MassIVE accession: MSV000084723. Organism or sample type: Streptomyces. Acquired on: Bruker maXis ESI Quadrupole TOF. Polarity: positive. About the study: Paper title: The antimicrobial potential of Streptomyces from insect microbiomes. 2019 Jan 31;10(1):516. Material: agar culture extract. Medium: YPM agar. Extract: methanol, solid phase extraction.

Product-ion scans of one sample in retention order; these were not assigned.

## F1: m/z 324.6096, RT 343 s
{"mz": [279.098, 257.090, 280.105, 262.073, 258.093, 285.109, 151.051, 256.083, 229.094, 281.112, 291.099, 228.088, 286.112, 235.086, 263.079], "intensity": [100, 99, 39, 23, 20, 19, 12, 10, 9, 8, 7, 6, 6, 5, 5]}

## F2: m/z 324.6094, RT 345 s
{"mz": [279.098, 257.090, 280.105, 262.073, 285.109, 151.051, 281.109, 258.094, 256.082, 234.079, 229.096, 238.083, 228.088, 195.067, 152.053, 291.096, 210.091], "intensity": [100, 74, 51, 22, 13, 11, 10, 9, 8, 6, 6, 5, 5, 5, 4, 4, 4]}

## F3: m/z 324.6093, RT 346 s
{"mz": [279.098, 257.090, 280.105, 262.072, 151.050, 258.095, 285.109, 281.107, 228.089, 229.097, 256.080, 235.083], "intensity": [100, 92, 49, 20, 16, 16, 10, 8, 7, 7, 7, 6]}

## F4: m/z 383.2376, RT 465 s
{"mz": [383.239, 365.229, 366.233, 237.144], "intensity": [100, 50, 12, 5]}

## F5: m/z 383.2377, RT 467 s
{"mz": [383.239, 365.228, 366.232, 211.130], "intensity": [100, 38, 11, 4]}

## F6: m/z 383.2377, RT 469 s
{"mz": [383.240, 365.229, 366.231, 195.103], "intensity": [100, 38, 8, 5]}

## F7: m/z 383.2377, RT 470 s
{"mz": [383.239, 365.227, 366.234, 195.100], "intensity": [100, 42, 13, 6]}

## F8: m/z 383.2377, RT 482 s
{"mz": [383.240, 365.228, 195.101, 366.234, 291.193], "intensity": [100, 49, 16, 9, 6]}

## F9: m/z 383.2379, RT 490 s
{"mz": [383.240, 365.229, 366.232, 195.100, 367.235, 309.203, 211.131], "intensity": [100, 55, 16, 5, 4, 4, 4]}

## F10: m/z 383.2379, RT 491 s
{"mz": [383.240, 365.229, 366.232, 195.101, 309.203, 381.221, 363.211, 211.130], "intensity": [100, 47, 11, 6, 2, 2, 2, 2]}

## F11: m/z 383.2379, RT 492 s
{"mz": [383.240, 365.229, 366.232, 195.099, 291.193, 309.202, 381.224, 363.211], "intensity": [100, 49, 10, 9, 3, 3, 3, 2]}

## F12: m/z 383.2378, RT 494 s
{"mz": [383.239, 365.229, 366.232, 195.101, 309.204, 381.224, 291.193, 367.236], "intensity": [100, 51, 14, 8, 5, 3, 3, 2]}

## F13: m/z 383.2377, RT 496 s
{"mz": [383.239, 365.229, 366.233, 309.202, 195.100, 381.223, 291.195, 363.211], "intensity": [100, 56, 9, 5, 5, 5, 2, 2]}

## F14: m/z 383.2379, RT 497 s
{"mz": [383.240, 365.229, 366.232, 381.224, 195.101, 309.203, 291.192, 367.236, 363.214, 379.246, 196.105], "intensity": [100, 43, 8, 4, 4, 3, 2, 2, 2, 2, 2]}

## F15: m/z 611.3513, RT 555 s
{"mz": [299.161, 317.173, 300.164, 318.175], "intensity": [100, 54, 18, 8]}

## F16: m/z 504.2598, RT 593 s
{"mz": [504.262, 486.251, 487.254, 488.295, 450.232], "intensity": [100, 25, 6, 4, 3]}

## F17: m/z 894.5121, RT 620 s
{"mz": [894.516, 850.527, 892.505, 865.510, 876.508, 877.509, 851.528], "intensity": [100, 10, 9, 8, 8, 6, 4]}

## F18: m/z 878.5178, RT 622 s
{"mz": [878.522, 860.511, 816.524, 834.533, 838.516, 837.518, 876.506, 720.464, 861.512], "intensity": [100, 6, 5, 5, 5, 4, 2, 2, 2]}

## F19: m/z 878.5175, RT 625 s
{"mz": [878.520, 860.511, 834.533, 835.542, 876.501, 719.469, 861.515, 816.518, 862.511, 837.517, 761.445], "intensity": [100, 9, 7, 5, 4, 4, 4, 3, 3, 3, 2]}

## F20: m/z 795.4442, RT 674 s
{"mz": [795.448, 777.438, 751.455, 778.440, 733.447, 793.434, 734.448, 365.229], "intensity": [100, 8, 6, 5, 4, 3, 3, 3]}

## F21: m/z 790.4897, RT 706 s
{"mz": [777.439, 751.459, 719.434, 333.206, 778.441, 733.449, 315.195, 701.424, 720.439, 683.413, 351.216, 759.427, 289.216, 155.108, 702.427, 752.461, 365.229, 161.097], "intensity": [100, 24, 18, 17, 16, 12, 11, 11, 7, 6, 6, 6, 5, 5, 5, 5, 5, 4]}

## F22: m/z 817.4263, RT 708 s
{"mz": [333.203, 431.201, 373.195, 377.193, 334.206, 233.113, 365.230, 275.086, 432.205, 815.509, 351.212, 399.176, 374.199, 217.082, 378.196, 803.436], "intensity": [100, 54, 41, 31, 23, 21, 18, 13, 10, 9, 8, 7, 7, 6, 5, 4]}

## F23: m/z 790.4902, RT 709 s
{"mz": [777.438, 751.458, 778.441, 333.206, 719.435, 315.195, 733.449, 701.424, 759.429, 683.414, 720.440, 351.215, 752.462, 365.229, 155.109, 307.227, 702.429], "intensity": [100, 30, 21, 20, 17, 15, 14, 11, 8, 7, 7, 6, 6, 6, 6, 6, 5]}

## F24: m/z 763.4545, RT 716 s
{"mz": [763.459, 719.469, 761.444, 701.454, 702.461], "intensity": [100, 3, 3, 1, 1]}

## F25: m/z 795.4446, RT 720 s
{"mz": [795.448, 793.433, 777.438, 775.420, 778.442, 751.461, 749.439, 776.423, 793.524, 779.445], "intensity": [100, 61, 11, 7, 6, 5, 5, 4, 3, 3]}

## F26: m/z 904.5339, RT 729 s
{"mz": [904.538, 745.450, 727.435, 746.451, 902.509, 860.548, 842.539, 861.549, 728.441], "intensity": [100, 3, 1, 1, 1, 1, 1, 1, 1]}

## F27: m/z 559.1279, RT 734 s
{"mz": [559.130, 267.000, 356.071, 207.031, 281.052, 357.068, 355.070, 223.064, 282.052, 267.998, 268.998, 224.066, 208.032, 225.063, 209.031, 283.049, 554.369, 300.062, 555.370, 358.070, 554.872, 359.066, 286.009, 225.045], "intensity": [100, 8, 7, 7, 6, 6, 6, 5, 5, 5, 5, 4, 4, 3, 3, 2, 2, 2, 2, 2, 2, 2, 2, 2]}

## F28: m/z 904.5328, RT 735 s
{"mz": [904.538, 745.448, 902.509, 861.550, 727.441, 901.505, 226.954, 860.546], "intensity": [100, 3, 3, 2, 2, 2, 2, 1]}

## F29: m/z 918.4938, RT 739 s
{"mz": [900.488, 901.490, 899.490, 902.493, 856.498], "intensity": [100, 49, 17, 11, 4]}

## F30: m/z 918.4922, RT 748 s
{"mz": [900.488, 901.491, 899.489, 856.498, 902.495, 857.501, 873.497, 903.494, 872.492, 882.477, 829.408, 878.475, 916.482, 739.420, 785.427, 838.485, 883.489, 740.429, 828.414], "intensity": [100, 63, 25, 19, 16, 12, 8, 8, 7, 7, 6, 6, 6, 6, 5, 5, 5, 5, 4]}

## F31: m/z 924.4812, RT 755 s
{"mz": [924.485, 880.494, 765.432, 881.502, 766.435, 764.434, 807.406, 879.496, 767.437, 413.207, 432.270, 882.499, 471.214], "intensity": [100, 3, 3, 1, 1, 1, 1, 1, 1, 1, 1, 1, 1]}

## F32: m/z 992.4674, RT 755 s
{"mz": [924.485, 925.489, 923.487, 926.492], "intensity": [100, 49, 24, 15]}

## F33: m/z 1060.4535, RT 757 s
{"mz": [924.485, 925.488, 923.488, 926.490], "intensity": [100, 44, 24, 17]}

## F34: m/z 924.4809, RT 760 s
{"mz": [924.486, 765.432, 880.497, 881.499, 766.436, 471.215, 764.433, 785.422, 807.408, 922.007, 879.502], "intensity": [100, 4, 3, 2, 1, 1, 1, 1, 1, 1, 1]}

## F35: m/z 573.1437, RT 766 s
{"mz": [573.146, 281.050, 237.079, 283.048, 239.078, 282.051, 355.070, 301.212, 357.067, 238.081, 223.063, 267.999, 266.999, 268.997, 301.058, 356.069, 207.032, 284.050, 147.069, 342.017, 341.016, 209.033, 302.213, 343.017, 285.048, 416.036, 327.964, 240.075, 209.074, 225.061, 208.035, 359.061], "intensity": [100, 12, 12, 10, 9, 9, 8, 8, 8, 7, 6, 5, 4, 4, 4, 4, 4, 3, 3, 2, 2, 2, 2, 2, 2, 2, 2, 2, 2, 2, 2, 2]}

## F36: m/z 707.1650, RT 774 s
{"mz": [707.168, 355.069, 356.070, 341.017, 266.999, 357.067, 281.051, 342.018, 223.064, 207.033, 282.052, 343.015, 268.001, 283.050, 358.069, 224.065, 429.087, 268.998, 344.015, 431.086, 285.009, 359.028, 225.062, 208.033, 147.068, 430.087, 299.062, 372.103, 360.030, 359.066, 371.101, 225.042, 149.046, 209.030, 149.064, 286.009], "intensity": [100, 14, 9, 8, 8, 7, 7, 6, 6, 5, 4, 4, 3, 2, 2, 2, 2, 2, 2, 2, 2, 1, 1, 1, 1, 1, 1, 1, 1, 1, 1, 1, 1, 1, 1, 1]}

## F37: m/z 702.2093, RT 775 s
{"mz": [355.069, 341.017, 281.051, 266.999, 356.070, 223.064, 357.068, 207.033, 342.017, 429.087, 343.015, 267.999, 282.052, 147.067, 359.028, 371.102, 285.009, 430.088, 268.997, 299.063, 358.067, 283.049, 225.043, 224.065, 149.047, 297.082, 208.033], "intensity": [100, 58, 49, 37, 32, 28, 19, 19, 17, 15, 11, 9, 9, 9, 7, 7, 7, 6, 6, 6, 6, 6, 6, 5, 5, 4, 4]}

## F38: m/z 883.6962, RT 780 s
{"mz": [883.701, 880.521, 862.512, 881.525, 881.704, 863.514, 879.524, 844.503, 864.519, 861.515, 845.504, 881.611, 226.952, 333.204], "intensity": [100, 91, 49, 45, 39, 32, 17, 14, 7, 7, 6, 5, 4, 4]}

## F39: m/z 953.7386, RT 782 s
{"mz": [953.744, 158.965, 226.952, 298.299, 413.266, 297.299, 529.435, 311.313], "intensity": [100, 5, 4, 3, 3, 2, 2, 2]}

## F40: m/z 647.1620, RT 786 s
{"mz": [647.164, 355.069, 237.079, 356.069, 281.051, 266.999, 357.067, 267.999, 282.052, 268.997, 341.017, 342.019, 343.013, 207.034, 283.050, 238.080, 223.064, 239.077, 358.068, 221.085, 285.010, 200.952, 359.026, 299.062, 431.088, 359.063, 174.955, 310.927, 208.033, 344.017, 209.031, 147.067, 429.091, 373.102, 371.103, 216.941], "intensity": [100, 17, 13, 11, 9, 9, 9, 6, 5, 5, 5, 4, 4, 4, 4, 4, 4, 3, 3, 3, 2, 2, 2, 2, 2, 1, 1, 1, 1, 1, 1, 1, 1, 1, 1, 1]}
